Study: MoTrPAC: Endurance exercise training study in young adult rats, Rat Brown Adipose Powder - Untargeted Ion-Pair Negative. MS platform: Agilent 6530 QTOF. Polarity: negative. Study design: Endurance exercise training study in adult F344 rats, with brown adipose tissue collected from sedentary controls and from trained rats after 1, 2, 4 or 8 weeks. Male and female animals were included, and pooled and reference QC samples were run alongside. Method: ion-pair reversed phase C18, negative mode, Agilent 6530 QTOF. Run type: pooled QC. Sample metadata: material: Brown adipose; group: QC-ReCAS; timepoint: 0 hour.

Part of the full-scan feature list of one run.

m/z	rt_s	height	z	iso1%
761.044	813	3.9e3	-	-
803.045	813	3.6e3	-	-
692.044	813	2.8e3	-	-
825.055	813	2.8e3	-	-
507.014	813	2.8e3	-	-
766.053	813	2.7e3	-	-
821.056	813	2.6e3	-	-
457.002	813	2.6e3	-	-
756.049	813	2.4e3	-	-
588.021	813	2.4e3	-	-
867.059	813	2.2e3	-	-
552.023	813	2.2e3	-	-
634.261	813	2.0e3	-	-
590.033	813	2.0e3	-	-
687.028	814	5.0e3	-	-
695.034	814	4.8e3	1	67
729.041	814	4.7e3	1	64
771.047	814	4.5e3	1	60
639.031	814	3.7e3	-	-
575.018	814	3.6e3	-	-
797.051	814	3.1e3	-	-
660.041	814	3.0e3	-	-
634.034	814	2.9e3	-	-
849.061	814	2.8e3	-	-
744.046	814	2.8e3	-	-
682.038	814	2.7e3	-	-
700.036	814	2.6e3	-	-
780.057	814	2.4e3	-	-
800.058	814	2.4e3	-	-
416.276	814	2.1e3	-	-
453.001	814	2.1e3	-	-
574.020	814	2.0e3	-	-
810.053	814	1.9e3	-	-
447.135	815	8.1e3	-	-
1166.696	815	7.6e3	-	-
787.052	815	4.9e3	-	-
311.223	815	4.5e3	-	-
713.033	815	4.5e3	1	62
721.040	815	4.2e3	1	73
529.013	815	3.3e3	-	-
676.042	815	3.1e3	-	-
680.042	815	3.0e3	-	-
630.035	815	3.0e3	-	-
510.130	815	2.7e3	-	-
732.054	815	2.7e3	-	-
654.040	815	2.6e3	-	-
817.058	815	2.5e3	1	77
474.999	815	2.5e3	-	-
792.047	815	2.5e3	-	-
786.054	815	2.4e3	-	-
604.027	815	2.3e3	-	-
764.049	815	2.3e3	-	-
839.059	815	2.3e3	1	78
437.002	815	2.1e3	-	-
558.028	815	2.0e3	-	-
802.054	815	2.0e3	-	-
532.111	816	3.2e3	-	-
716.045	816	2.9e3	-	-
698.043	816	2.9e3	-	-
664.354	816	2.8e3	-	-
770.056	816	2.6e3	-	-
618.020	816	2.4e3	-	-
836.059	816	2.1e3	-	-
824.059	816	2.0e3	-	-
789.049	817	3.9e3	-	-
611.023	817	3.8e3	-	-
722.050	817	3.3e3	-	-
157.124	817	3.2e3	-	-
726.042	817	3.1e3	-	-
684.037	817	3.0e3	-	-
626.035	817	2.7e3	-	-
531.008	817	2.7e3	-	-
610.029	817	2.6e3	-	-
612.025	817	2.6e3	-	-
642.037	817	2.6e3	-	-
525.007	817	2.4e3	-	-
814.058	817	2.3e3	-	-
696.380	817	2.2e3	-	-
469.000	817	2.1e3	-	-
458.999	817	1.9e3	-	-
445.200	818	5.0e3	-	-
765.045	818	4.0e3	-	-
743.043	818	3.9e3	-	-
309.207	818	3.8e3	-	-
607.018	818	3.4e3	-	-
783.061	818	3.4e3	-	-
653.027	818	3.3e3	-	-
712.046	818	3.2e3	-	-
728.040	818	3.1e3	-	-
740.050	818	2.9e3	-	-
591.013	818	2.8e3	-	-
706.041	818	2.8e3	-	-
746.051	818	2.6e3	-	-
491.001	818	2.6e3	-	-
668.030	818	2.5e3	-	-
834.052	818	2.4e3	-	-
792.062	818	2.4e3	-	-
736.046	818	2.4e3	-	-
754.051	818	2.4e3	-	-
430.997	818	2.2e3	-	-
